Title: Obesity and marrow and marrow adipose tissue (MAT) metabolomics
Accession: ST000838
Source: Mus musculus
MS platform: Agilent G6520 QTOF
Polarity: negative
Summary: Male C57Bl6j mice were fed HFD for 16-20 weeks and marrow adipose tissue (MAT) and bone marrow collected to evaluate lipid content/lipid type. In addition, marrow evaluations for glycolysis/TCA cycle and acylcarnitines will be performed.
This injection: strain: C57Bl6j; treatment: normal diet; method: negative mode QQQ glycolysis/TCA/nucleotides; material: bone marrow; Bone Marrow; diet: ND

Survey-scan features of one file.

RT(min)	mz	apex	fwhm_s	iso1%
8.49	680.861	1.4e3	5	-
8.49	861.666	1.4e3	21	-
8.49	404.888	1.3e3	36	-
8.49	1126.562	1.2e3	44	-
8.49	944.619	1.1e3	9	-
8.49	518.867	1.1e3	5	-
8.51	1096.578	1.4e3	45	-
8.51	1076.589	1.4e3	47	-
8.51	1072.590	1.3e3	10	-
8.51	845.647	1.2e3	34	-
8.51	817.680	1.2e3	8	-
8.51	965.636	1.1e3	29	-
8.51	1146.554	1.1e3	26	-
8.51	346.020	1.1e3	10	-
8.53	492.908	4.1e3	79	-
8.53	923.629	1.6e3	40	-
8.53	984.616	1.5e3	10	-
8.53	1078.572	1.5e3	34	-
8.53	1060.569	1.5e3	64	-
8.53	1019.607	1.4e3	21	-
8.53	920.631	1.2e3	12	-
8.53	1092.559	1.1e3	9	-
8.54	1000.603	3.2e3	78	-
8.54	1102.560	1.6e3	20	-
8.54	1108.559	1.5e3	6	-
8.54	938.643	1.5e3	20	-
8.54	1080.582	1.5e3	30	-
8.54	848.662	1.4e3	8	-
8.54	1087.564	1.2e3	10	-
8.54	1026.586	1.1e3	15	-
8.56	368.896	3.8e3	82	-
8.56	932.653	1.8e3	19	-
8.56	1024.604	1.6e3	40	-
8.56	975.606	1.5e3	31	-
8.56	996.611	1.5e3	41	-
8.56	899.625	1.3e3	45	-
8.56	808.686	1.3e3	7	-
8.58	546.829	3.6e3	72	-
8.58	670.762	2.7e3	19	-
8.58	306.938	2.7e3	121	-
8.58	1052.591	1.8e3	51	-
8.58	812.677	1.7e3	54	-
8.58	840.661	1.7e3	10	-
8.58	1158.543	1.6e3	31	-
8.58	988.646	1.5e3	7	-
8.58	889.649	1.4e3	53	-
8.58	1182.539	1.3e3	11	-
8.58	789.670	1.3e3	28	-
8.58	738.675	1.2e3	5	-
8.58	1120.580	1.2e3	11	-
8.58	518.862	1.2e3	31	-
8.58	871.655	1.2e3	14	-
8.58	945.632	1.1e3	7	-
8.58	969.630	1.1e3	20	-
8.59	458.910	4.2e3	70	-
8.59	1048.604	3.8e3	64	-
8.59	474.861	2.7e3	78	-
8.59	498.901	2.7e3	69	-
8.59	980.635	2.4e3	72	-
8.59	248.896	2.3e3	105	-
8.59	936.639	1.8e3	41	70
8.59	787.682	1.7e3	39	-
8.59	890.646	1.6e3	68	-
8.59	1082.573	1.6e3	46	-
8.59	976.604	1.5e3	17	-
8.59	1047.607	1.5e3	50	-
8.59	1023.612	1.4e3	36	-
8.59	888.650	1.4e3	25	-
8.59	908.664	1.3e3	24	-
8.59	1062.589	1.3e3	46	-
8.59	1128.599	1.3e3	13	-
8.59	1136.577	1.3e3	17	-
8.59	1090.583	1.2e3	9	-
8.59	1081.579	1.2e3	26	-
8.61	474.942	4.4e3	77	-
8.61	824.727	4.4e3	59	-
8.61	392.858	4.3e3	79	-
8.61	646.794	2.5e3	77	-
8.61	652.796	2.4e3	65	-
8.61	876.666	2.0e3	57	-
8.61	1134.591	1.9e3	53	-
8.61	770.711	1.9e3	49	-
8.61	865.655	1.8e3	59	-
8.61	988.659	1.7e3	7	-
8.61	817.666	1.6e3	32	-
8.61	999.607	1.6e3	50	-
8.61	966.634	1.6e3	54	-
8.61	835.678	1.4e3	60	-
8.61	1100.575	1.4e3	45	-
8.61	917.646	1.3e3	45	-
8.61	914.642	1.3e3	34	-
8.61	268.926	1.3e3	48	-
8.61	859.674	1.3e3	23	-
8.61	1124.577	1.2e3	12	-
8.61	1043.606	1.1e3	9	-
8.63	718.762	3.9e3	49	-
8.63	1152.575	3.7e3	59	31
8.63	498.823	3.5e3	77	-
8.63	604.797	3.4e3	9	-
8.63	662.753	3.2e3	81	-
